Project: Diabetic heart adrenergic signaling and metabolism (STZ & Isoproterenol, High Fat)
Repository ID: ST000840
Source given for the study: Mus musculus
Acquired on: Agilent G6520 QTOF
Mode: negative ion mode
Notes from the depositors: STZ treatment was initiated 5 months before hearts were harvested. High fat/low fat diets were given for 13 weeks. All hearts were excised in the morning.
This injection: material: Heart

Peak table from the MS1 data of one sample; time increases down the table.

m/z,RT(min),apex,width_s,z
737.349,2.26,6.3e2,8,-
243.182,2.26,6.1e2,7,-
960.961,2.26,6.1e2,8,-
1027.945,2.26,6.0e2,7,-
695.182,2.26,5.9e2,5,-
1136.003,2.26,5.9e2,18,-
135.895,2.28,1.5e3,12,-
599.246,2.28,1.4e3,7,-
751.572,2.28,1.4e3,10,1
889.965,2.28,1.3e3,14,-
503.224,2.28,1.2e3,8,-
585.476,2.28,1.1e3,7,1
517.207,2.28,1.1e3,5,-
136.934,2.28,1.1e3,73,-
291.187,2.28,1.0e3,8,-
960.714,2.28,1.0e3,13,-
715.625,2.28,1.0e3,10,-
102.977,2.28,1.0e3,16,-
519.225,2.28,9.7e2,11,-
149.047,2.28,9.2e2,6,-
654.462,2.28,9.1e2,7,-
855.669,2.28,8.6e2,6,-
984.994,2.28,7.6e2,20,-
409.099,2.28,7.4e2,12,-
1163.259,2.28,7.1e2,9,-
71.015,2.28,7.1e2,9,-
649.287,2.28,6.8e2,12,-
824.975,2.28,6.5e2,16,-
615.896,2.28,6.3e2,14,-
179.056,2.28,6.3e2,10,-
631.988,2.28,6.0e2,16,-
117.929,2.29,1.4e3,12,-
423.302,2.29,1.3e3,5,-
431.178,2.29,1.2e3,9,-
321.077,2.29,1.1e3,12,-
938.010,2.29,8.7e2,6,-
331.919,2.29,7.8e2,6,-
1161.988,2.29,7.2e2,16,-
314.909,2.29,6.9e2,14,-
859.935,2.29,6.8e2,9,-
